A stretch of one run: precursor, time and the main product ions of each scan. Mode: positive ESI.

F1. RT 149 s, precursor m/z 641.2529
<productMz>371.2275 372.2299 89.0588 133.0841 271.0303 156.0108 177.1123 373.2304 283.1756 221.1340</productMz>
<i>100 20 15 14 9 9 8 3 3 2</i>

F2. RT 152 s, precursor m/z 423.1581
<productMz>421.1671 423.1594 363.1625 207.0515 136.0743 408.1485 273.1251 133.0603 213.1318 292.1256</productMz>
<i>100 43 18 6 6 4 4 4 3 3</i>

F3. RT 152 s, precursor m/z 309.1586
<productMz>309.1562 225.0739 275.0909 280.1209 181.0483 173.0527 203.0666 209.1274 107.0465 151.0366</productMz>
<i>100 26 26 18 10 7 7 6 5 5</i>

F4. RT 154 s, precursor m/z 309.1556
<productMz>309.1591 225.0773 275.0912 231.0650 280.1236 121.0667 173.0510 181.0455 214.0639 292.1412</productMz>
<i>100 43 30 18 13 11 11 10 10 7</i>

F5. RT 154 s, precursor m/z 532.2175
<productMz>532.2188 473.1439 474.1460 275.0914 342.1084 293.0807 297.1104 265.0879 341.1079 319.0826</productMz>
<i>100 73 27 12 11 9 6 6 5 5</i>

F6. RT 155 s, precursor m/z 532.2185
<productMz>473.1449 532.2175 474.1475 265.0848 231.0619 275.0910 327.0868 325.1095 342.1095 475.1462</productMz>
<i>100 95 31 9 8 8 8 8 6 5</i>

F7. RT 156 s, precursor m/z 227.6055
<productMz>205.0903 161.0651 207.0537 183.0799 163.0291 189.0432 145.0169 174.0727 148.0592 139.0516</productMz>
<i>100 49 41 25 24 23 15 12 10 6</i>

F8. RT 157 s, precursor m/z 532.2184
<productMz>532.2173 473.1444 474.1483 275.0906 231.0658 297.1125 342.1140 327.0846 475.1492 325.1052</productMz>
<i>100 90 23 7 6 5 5 5 4 3</i>

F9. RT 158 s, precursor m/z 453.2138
<productMz>451.2147 453.2132 393.2092 394.2153</productMz>
<i>100 12 10 1</i>

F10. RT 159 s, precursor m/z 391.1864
<productMz>391.1859 273.1222 291.1318 389.2089 173.0681 186.0818 389.1776 185.0737 245.1287 191.0821</productMz>
<i>100 15 8 4 3 3 2 2 2 2</i>

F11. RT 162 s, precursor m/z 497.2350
<productMz>497.2359 495.2412 266.1081 393.1995 494.2090 480.2227 495.1651 265.0961 418.8500 168.0981</productMz>
<i>100 70 1 1 1 1 1 1 1 1</i>

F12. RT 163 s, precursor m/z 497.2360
<productMz>495.2421 497.2375 437.2386 363.1635 438.2431 319.1299 265.1056 314.1130 407.1824 495.1105</productMz>
<i>100 93 5 1 1 1 1 1 1 1</i>

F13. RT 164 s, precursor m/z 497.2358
<productMz>495.2415 497.2372 437.2377 438.2361</productMz>
<i>100 16 9 1</i>

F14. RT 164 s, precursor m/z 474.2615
<productMz>459.2799 133.0852 89.0588 177.1115 460.2832 221.1380 265.1642 103.0375 415.2527 371.2273</productMz>
<i>100 38 34 17 13 7 3 3 3 3</i>

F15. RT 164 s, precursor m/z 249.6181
<productMz>227.1036 207.0536 161.0629 233.0713 181.0361 189.0432 139.0504 163.0273 183.0815 205.0948</productMz>
<i>100 30 22 21 18 16 15 13 13 11</i>

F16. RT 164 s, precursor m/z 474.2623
<productMz>459.2796 133.0851 89.0587 177.1113 460.2841 221.1375 103.0378 87.0428 265.1647 131.0692</productMz>
<i>100 40 36 17 14 6 5 3 3 2</i>

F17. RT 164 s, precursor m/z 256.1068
<productMz>256.1054 183.0762 205.0905 161.0675 239.1444 146.0391 140.0527 138.0627 207.0498 242.1438</productMz>
<i>100 15 15 14 13 11 8 8 8 7</i>

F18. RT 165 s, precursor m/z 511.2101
<productMz>509.2179 511.2139 451.2163 207.0531 479.2302 265.1050 289.0874 452.2235 136.0817 499.6774</productMz>
<i>100 46 10 5 5 4 4 4 4 4</i>

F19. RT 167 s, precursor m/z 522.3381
<productMz>503.3062 520.3326 133.0851 89.0587 177.1115 504.3094 221.1375 522.3383 505.3107 265.1643</productMz>
<i>100 93 49 47 24 23 8 6 5 4</i>

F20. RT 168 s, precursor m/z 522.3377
<productMz>503.3062 520.3328 133.0850 89.0587 177.1115 504.3098 221.1376 505.3114 522.3376 265.1635</productMz>
<i>100 94 45 43 24 22 8 5 5 5</i>

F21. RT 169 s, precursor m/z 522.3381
<productMz>503.3056 520.3323 133.0849 89.0587 504.3086 177.1113 221.1374 522.3366 505.3117 265.1639</productMz>
<i>100 92 41 40 22 21 8 5 5 4</i>

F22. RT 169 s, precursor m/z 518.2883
<productMz>503.3054 133.0852 89.0587 177.1116 504.3088 221.1374 265.1630 87.0429 103.0379 459.2781</productMz>
<i>100 37 31 20 16 6 4 3 3 2</i>

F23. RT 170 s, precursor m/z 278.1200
<productMz>278.1225 168.0611 161.0663 146.0408 225.0889 183.0733 139.0529 174.0748 222.0769 152.0621</productMz>
<i>100 20 18 18 18 17 16 13 13 13</i>

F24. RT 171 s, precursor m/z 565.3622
<productMz>547.3324 565.3616 133.0853 89.0588 548.3354 177.1111 221.1376 549.3391 265.1642 87.0426</productMz>
<i>100 45 43 38 25 19 7 6 4 4</i>

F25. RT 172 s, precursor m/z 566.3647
<productMz>564.3594 547.3323 133.0850 89.0588 548.3355 177.1113 566.3640 221.1377 549.3384 265.1636</productMz>
<i>100 68 30 25 18 14 7 5 5 3</i>

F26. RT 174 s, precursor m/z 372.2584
<productMz>355.2365 177.1147 372.2603 117.0892 304.1432 126.0938 133.0878 329.1330 233.0663 356.2454</productMz>
<i>100 46 44 31 28 23 20 16 16 15</i>

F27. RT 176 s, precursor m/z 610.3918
<productMz>608.3858 591.3592 133.0851 89.0587 592.3622 177.1116 610.3907 221.1370 593.3664 265.1638</productMz>
<i>100 47 23 20 13 10 7 3 3 2</i>

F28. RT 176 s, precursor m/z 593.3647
<productMz>591.3587 133.0852 89.0588 177.1113 221.1377 265.1645 309.1900 353.2176 175.0960 593.3633</productMz>
<i>100 66 50 43 14 8 7 6 5 5</i>

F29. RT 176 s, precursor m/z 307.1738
<productMz>89.0588 133.0864 177.1087 144.0768 166.0846 178.1124 251.0791 87.0423 188.0670 221.1357</productMz>
<i>100 59 48 36 27 26 14 13 13 13</i>

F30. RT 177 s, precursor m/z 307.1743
<productMz>89.0594 261.1016 133.0855 144.0775 177.1135 305.1559 166.0912 124.0771 178.1132 260.1680</productMz>
<i>100 80 72 39 34 27 23 18 14 13</i>

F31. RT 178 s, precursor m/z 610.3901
<productMz>608.3853 591.3588 133.0850 89.0588 592.3617 177.1113 610.3903 221.1373 593.3640 87.0431</productMz>
<i>100 47 23 19 14 10 7 4 3 2</i>

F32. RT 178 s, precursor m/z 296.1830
<productMz>89.0587 133.0846 177.1111 155.0993 124.0815 102.0687 146.0938 80.0540 90.0623 164.1030</productMz>
<i>100 72 39 23 22 14 13 13 9 8</i>

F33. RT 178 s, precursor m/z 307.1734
<productMz>261.1025 262.1045 164.0702 133.0847 123.0419 167.0584 182.0824 291.1704 136.0743 89.0597</productMz>
<i>100 18 15 9 5 5 5 5 5 4</i>

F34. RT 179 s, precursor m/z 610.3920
<productMz>608.3848 591.3581 133.0853 89.0587 592.3619 177.1109 610.3890 221.1369 87.0435 134.0876</productMz>
<i>100 41 24 23 12 10 7 3 2 2</i>

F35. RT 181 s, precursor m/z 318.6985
<productMz>89.0588 133.0852 177.1113 155.0991 124.0801 102.0669 80.0535 146.0933 199.1257 164.1047</productMz>
<i>100 95 42 31 23 23 14 11 7 6</i>

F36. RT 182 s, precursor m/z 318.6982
<productMz>89.0588 133.0854 177.1109 155.0988 102.0670 124.0806 80.0536 146.0928 221.1387 196.0961</productMz>
<i>100 86 40 25 23 20 15 12 11 7</i>

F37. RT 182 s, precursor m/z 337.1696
<productMz>337.1700 89.0582 133.0846 144.0761 177.1119 166.0873 315.1559 188.1035 318.1957 221.1380</productMz>
<i>100 21 15 11 7 7 7 6 5 5</i>

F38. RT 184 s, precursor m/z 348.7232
<productMz>89.0591 133.0854 177.1117 155.0991 221.1379 199.1242 340.2088 124.0801 80.0537 102.0664</productMz>
<i>100 93 63 31 23 22 18 13 10 9</i>

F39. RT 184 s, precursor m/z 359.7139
<productMz>89.0586 133.0851 188.1022 166.0894 144.0775 177.1120 351.2001 210.1156 340.7100 232.1303</productMz>
<i>100 68 47 45 45 36 31 23 22 15</i>

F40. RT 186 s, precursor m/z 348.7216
<productMz>133.0852 89.0585 177.1114 155.0986 340.2095 221.1381 199.1245 124.0808 102.0668 146.0937</productMz>
<i>100 86 63 37 22 21 20 13 13 9</i>

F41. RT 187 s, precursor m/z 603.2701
<productMz>415.1631 263.0805 245.0703 416.1666 227.0579 433.1751 264.0828 417.1702 246.0749 180.1024</productMz>
<i>100 41 29 18 13 7 6 5 3 3</i>

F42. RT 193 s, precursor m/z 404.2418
<productMz>89.0588 133.0850 395.2270 188.1022 144.0761 166.0887 210.1166 177.1089 384.7363 254.1414</productMz>
<i>100 89 50 48 43 42 32 30 19 19</i>

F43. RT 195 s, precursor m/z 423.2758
<productMz>89.0583 133.0852 406.2504 177.1121 221.1382 414.7616 406.7511 199.1257 155.0980 415.2621</productMz>
<i>100 94 83 72 46 43 42 25 23 23</i>

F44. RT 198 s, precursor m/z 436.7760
<productMz>133.0851 89.0589 177.1114 199.1250 221.1387 428.2631 155.0986 243.1512 265.1659 87.0425</productMz>
<i>100 85 65 33 30 22 18 16 13 11</i>

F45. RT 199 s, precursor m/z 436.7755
<productMz>133.0854 89.0586 177.1123 221.1379 199.1246 155.0980 428.2638 243.1526 146.0938 265.1656</productMz>
<i>100 92 62 38 29 26 17 13 10 9</i>

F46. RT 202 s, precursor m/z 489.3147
<productMz>133.0846 89.0582 480.8003 177.1113 483.2839 472.2885 221.1370 243.1527 472.7925 199.1265</productMz>
<i>100 74 56 44 29 28 27 22 21 20</i>

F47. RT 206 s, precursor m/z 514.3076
<productMz>133.0846 89.0595 177.1113 221.1384 502.8176 503.3223 188.1031 505.2905 243.1513 254.1425</productMz>
<i>100 82 37 27 26 23 19 16 15 13</i>

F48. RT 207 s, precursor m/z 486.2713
<productMz>486.2710 361.1866 484.2780 362.1902 359.1954 349.1375 345.1465 133.0853 178.0954 343.1755</productMz>
<i>100 47 16 13 7 7 6 5 5 4</i>

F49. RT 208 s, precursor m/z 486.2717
<productMz>486.2703 361.1878 484.2831 359.1966 196.1075 362.1881 360.1976 182.0927 345.1391 180.1039</productMz>
<i>100 68 32 29 15 9 8 7 7 6</i>

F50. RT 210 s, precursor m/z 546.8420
<productMz>89.0585 133.0852 177.1114 221.1375 199.1251 243.1521 545.2864 546.8386 265.1621 124.0802</productMz>
<i>100 95 58 43 32 25 21 20 19 19</i>

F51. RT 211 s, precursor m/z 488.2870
<productMz>488.2865 196.1074 486.2696 178.0963 361.1879 197.1133 474.3609 362.1922 345.1468 485.2822</productMz>
<i>100 86 33 22 20 8 7 7 7 6</i>

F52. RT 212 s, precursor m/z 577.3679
<productMz>568.8555 577.3664 89.0586 133.0853 569.3597 177.1116 571.3358 221.1380 569.8610 571.8384</productMz>
<i>100 98 88 74 73 55 43 28 23 21</i>

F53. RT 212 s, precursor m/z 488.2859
<productMz>488.2861 196.1074 178.0978 345.1439 474.3559 486.2683 180.1021 197.1109 110.0702 184.1082</productMz>
<i>100 76 33 14 10 9 9 8 4 4</i>

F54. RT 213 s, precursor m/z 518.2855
<productMz>500.2773 501.2791 375.1911 166.0844 518.2907 180.1026 303.1680 216.0790 376.1937 301.1509</productMz>
<i>100 37 23 20 19 10 7 7 6 6</i>

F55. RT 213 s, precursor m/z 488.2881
<productMz>488.2862 196.1078 178.0972 345.1434 180.1023 474.3597 197.1087 187.1325 184.1062 486.2747</productMz>
<i>100 100 32 12 9 8 8 8 7 6</i>

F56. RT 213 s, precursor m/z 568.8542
<productMz>133.0845 89.0586 177.1123 221.1401 568.8494 180.1016 155.1007 566.3798 567.2888 560.3410</productMz>
<i>100 79 50 26 23 19 19 15 14 12</i>

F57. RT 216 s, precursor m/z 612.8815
<productMz>611.3425 89.0581 133.0851 593.3340 468.2523 177.1108 594.3339 344.1723 243.1508 87.0430</productMz>
<i>100 89 87 67 66 56 37 35 30 26</i>

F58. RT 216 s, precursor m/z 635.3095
<productMz>635.3067 510.2266 343.1287 511.2231 512.2286 180.0986 344.1262 633.3359 344.1678 285.1188</productMz>
<i>100 91 43 28 13 11 10 10 10 9</i>

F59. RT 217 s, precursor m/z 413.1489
<productMz>413.1490 367.1442 290.1004 180.1019 368.1423 261.1014 148.0803 367.0932 369.1693 411.2217</productMz>
<i>100 48 9 9 7 6 4 4 4 4</i>

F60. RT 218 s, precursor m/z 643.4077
<productMz>643.4067 133.0850 89.0591 177.1118 634.8922 635.9006 635.3969 637.3721 221.1371 627.3480</productMz>
<i>100 75 64 37 36 25 22 17 16 11</i>

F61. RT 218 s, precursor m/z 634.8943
<productMz>510.2228 133.0850 343.1271 511.2274 89.0598 177.1131 221.1403 634.8945 512.2256 199.1231</productMz>
<i>100 41 40 31 28 15 13 11 9 8</i>

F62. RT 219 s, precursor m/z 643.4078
<productMz>643.4067 89.0577 133.0850 177.1135 180.1033 634.9005 635.3912 641.3207 637.3763 221.1389</productMz>
<i>100 98 78 77 46 38 29 26 25 25</i>

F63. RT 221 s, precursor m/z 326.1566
<productMz>326.1561 126.0949 127.0966 131.0736 254.0705 181.0875 163.1124 309.0872 123.0814 215.1333</productMz>
<i>100 24 15 14 14 13 12 12 11 11</i>

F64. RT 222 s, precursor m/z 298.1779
<productMz>126.0905 83.0852 298.1769 166.0876 124.0724 285.1589 180.1006 127.0943 269.1288 178.0883</productMz>
<i>100 42 32 20 10 9 9 7 5 4</i>

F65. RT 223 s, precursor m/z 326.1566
<productMz>326.1578 126.0911 83.0835 236.0736 324.6504 266.1678 103.0413 322.8154 324.1713 109.0948</productMz>
<i>100 26 10 10 8 8 8 8 8 8</i>

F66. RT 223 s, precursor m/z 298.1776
<productMz>126.0904 298.1784 83.0841 285.1601 166.0841 211.1191 124.0745 212.1263 268.1643 127.0942</productMz>
<i>100 69 19 16 12 10 10 8 8 8</i>

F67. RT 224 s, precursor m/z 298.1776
<productMz>126.0910 298.1792 83.0842 285.1602 166.0857 127.0937 211.1218 225.1381 212.1312 180.1050</productMz>
<i>100 72 26 15 12 11 11 11 8 7</i>

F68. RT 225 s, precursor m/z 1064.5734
<productMz>595.3489 596.3511 470.2642 345.1799 597.3536 471.2680 346.1824 344.1728 593.3286 617.3365</productMz>
<i>100 31 19 13 10 8 5 4 4 3</i>

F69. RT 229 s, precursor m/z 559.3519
<productMz>215.1273 523.3094 541.3214 559.3522 259.1540 303.1799 216.1308 89.0587 347.2042 524.3107</productMz>
<i>100 22 21 19 14 11 10 6 6 5</i>

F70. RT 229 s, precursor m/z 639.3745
<productMz>468.2487 593.3337 639.3774 344.1720 594.3362 343.1643 469.2529 285.1592 301.1555 180.1035</productMz>
<i>100 96 79 47 39 28 25 16 13 11</i>

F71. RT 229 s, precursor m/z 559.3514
<productMz>215.1269 541.3215 523.3126 559.3513 259.1526 303.1782 216.1300 524.3151 542.3253 89.0581</productMz>
<i>100 24 19 18 14 13 12 7 5 5</i>

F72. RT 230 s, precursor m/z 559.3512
<productMz>215.1265 523.3124 559.3506 541.3199 216.1304 259.1555 303.1795 133.0841 524.3190 89.0586</productMz>
<i>100 29 17 16 16 15 13 12 9 9</i>

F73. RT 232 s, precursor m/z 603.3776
<productMz>215.1273 603.3765 585.3478 567.3372 259.1539 303.1782 216.1319 347.2065 133.0840 586.3515</productMz>
<i>100 20 18 14 13 12 12 8 7 7</i>

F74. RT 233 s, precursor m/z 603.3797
<productMz>215.1280 603.3792 585.3491 303.1795 567.3372 259.1534 216.1311 133.0844 89.0581 347.2049</productMz>
<i>100 27 20 16 16 16 10 9 7 6</i>

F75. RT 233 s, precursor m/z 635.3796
<productMz>329.1837 330.1872 468.2485 593.3347 344.1736 469.2505 343.1634 185.1142 591.3145 211.1230</productMz>
<i>100 22 14 11 6 3 2 2 2 2</i>

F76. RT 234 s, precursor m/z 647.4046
<productMz>215.1276 647.4052 259.1531 629.3753 303.1803 216.1313 611.3651 133.0847 347.2061 197.1167</productMz>
<i>100 29 18 17 14 13 13 11 6 6</i>

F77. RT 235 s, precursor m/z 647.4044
<productMz>215.1272 647.4042 629.3744 259.1533 303.1813 216.1298 611.3685 133.0845 630.3741 347.2063</productMz>
<i>100 31 16 15 11 10 10 8 6 6</i>

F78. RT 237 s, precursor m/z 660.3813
<productMz>215.1270 660.3796 180.1023 303.1806 657.3002 259.1542 629.3406 644.3235 257.1313 206.0835</productMz>
<i>100 61 21 18 17 16 15 14 12 11</i>

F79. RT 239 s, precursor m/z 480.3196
<productMz>382.3458 478.2974 380.3300 480.3141 381.3349 383.3511 398.3446 399.3416 400.3591 384.3553</productMz>
<i>100 57 56 46 21 21 19 11 5 5</i>

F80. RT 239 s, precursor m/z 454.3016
<productMz>199.1322 419.2648 454.2954 452.3141 200.1346 331.2167 452.2373 127.0936 452.2696 135.1189</productMz>
<i>100 29 19 16 13 11 10 9 9 8</i>

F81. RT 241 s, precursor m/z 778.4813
<productMz>778.4825 215.1271 259.1543 133.0849 216.1316 761.4561 303.1778 89.0581 743.4467 347.2030</productMz>
<i>100 54 13 7 7 6 6 4 4 4</i>

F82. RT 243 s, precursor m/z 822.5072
<productMz>822.5082 215.1279 303.1808 89.0583 133.0841 259.1536 805.4870 421.2094 216.1319 806.4841</productMz>
<i>100 41 9 9 8 8 6 6 5 4</i>

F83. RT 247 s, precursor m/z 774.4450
<productMz>774.4454 357.1816 649.3605 180.1005 197.1067 650.3640 358.1833 482.2675 345.1806 772.4341</productMz>
<i>100 46 38 19 12 11 10 5 5 5</i>

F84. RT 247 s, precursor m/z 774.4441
<productMz>774.4449 357.1801 649.3591 180.1015 650.3629 358.1838 345.1830 197.1044 482.2655 483.2739</productMz>
<i>100 66 40 22 17 14 12 6 6 4</i>

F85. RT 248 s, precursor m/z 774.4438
<productMz>774.4435 357.1796 649.3605 180.1028 650.3666 482.2624 358.1862 197.1075 345.1796 470.2554</productMz>
<i>100 50 29 15 15 14 13 12 9 5</i>

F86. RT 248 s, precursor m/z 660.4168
<productMz>229.1431 660.4185 643.3934 273.1667 180.1018 357.1436 317.1985 315.1655 644.4031 361.2146</productMz>
<i>100 83 23 22 20 17 17 12 11 10</i>

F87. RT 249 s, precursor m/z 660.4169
<productMz>660.4193 229.1420 230.1433 180.1001 273.1701 357.1462 133.0846 317.1921 643.3912 625.3697</productMz>
<i>100 100 27 25 23 20 18 15 15 14</i>

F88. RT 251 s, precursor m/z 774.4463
<productMz>774.4458 357.1798 649.3578 358.1844 180.1033 650.3658 345.1808 197.1080 651.3668 168.1035</productMz>
<i>100 50 35 21 20 18 10 6 6 4</i>

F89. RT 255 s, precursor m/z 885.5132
<productMz>885.5125 343.1666 468.2496 883.4960 593.3317 760.4199 882.4932 466.2321 635.3530 761.4291</productMz>
<i>100 44 31 28 18 16 13 12 11 11</i>

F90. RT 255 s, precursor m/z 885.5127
<productMz>885.5104 343.1625 883.5012 468.2477 760.4398 635.3456 591.3225 882.4976 180.1042 466.2331</productMz>
<i>100 45 29 23 21 19 15 14 13 12</i>

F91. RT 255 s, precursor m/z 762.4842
<productMz>199.1317 762.4855 133.0847 343.1650 760.4243 126.0899 200.1348 267.1638 468.2374 472.2474</productMz>
<i>100 73 28 27 20 9 9 9 8 8</i>

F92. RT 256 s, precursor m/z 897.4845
<productMz>897.4885 303.1423 617.3337 895.4671 606.3101 261.1299 543.2997 303.1704 199.1323 315.1634</productMz>
<i>100 17 11 11 8 8 8 8 8 7</i>

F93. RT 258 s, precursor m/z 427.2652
<productMz>427.2653 408.2768 390.2619 409.2750 391.2635 409.2446 136.1115 372.2516 180.1046 266.1761</productMz>
<i>100 20 9 7 5 4 4 4 3 3</i>

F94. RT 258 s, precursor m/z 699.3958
<productMz>407.2174 282.1328 408.2178 264.1237 379.2208 280.1176 210.1092 192.1006 174.0896 595.3496</productMz>
<i>100 24 23 13 12 8 8 7 7 6</i>

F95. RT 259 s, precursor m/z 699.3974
<productMz>407.2172 282.1323 408.2224 264.1245 174.0905 280.1167 347.1981 681.3834 303.1687 220.0954</productMz>
<i>100 23 20 11 11 10 10 8 7 6</i>

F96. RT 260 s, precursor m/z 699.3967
<productMz>407.2179 408.2225 282.1334 347.1978 264.1240 379.2175 389.2041 210.1099 222.1118 174.0917</productMz>
<i>100 23 23 11 9 8 8 6 6 6</i>

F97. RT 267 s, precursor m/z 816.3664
<productMz>816.3673 429.1197 341.0651 193.0466 473.1500 813.4573 385.0982 237.0739 126.0908 293.1835</productMz>
<i>100 94 40 39 39 38 34 32 22 22</i>

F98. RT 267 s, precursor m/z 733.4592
<productMz>143.1057 731.3860 733.4581 213.1503 293.1913 731.4774 275.1837 230.1238 306.1871 524.1935</productMz>
<i>100 20 14 13 12 12 12 11 10 10</i>

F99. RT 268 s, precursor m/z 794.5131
<productMz>794.5110 143.1074 180.0996 792.4609 303.1778 791.4674 133.0853 777.4864 792.2984 161.1259</productMz>
<i>100 88 26 23 21 21 20 19 17 13</i>

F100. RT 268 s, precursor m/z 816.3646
<productMz>816.3600 429.1132 385.0908 345.1461 386.0938 797.4265 524.2388 617.3325 473.1456 440.1807</productMz>
<i>100 85 66 59 41 34 28 26 25 24</i>

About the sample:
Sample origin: Homo sapiens
MS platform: maXis
Preparation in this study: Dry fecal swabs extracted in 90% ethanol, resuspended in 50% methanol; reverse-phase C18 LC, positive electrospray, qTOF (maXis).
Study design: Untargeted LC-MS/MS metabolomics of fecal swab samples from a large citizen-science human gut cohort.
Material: feces
Clinical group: healthy
Extract: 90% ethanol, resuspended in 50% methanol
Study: AmericanGut3K dataset
Keywords: Fecal
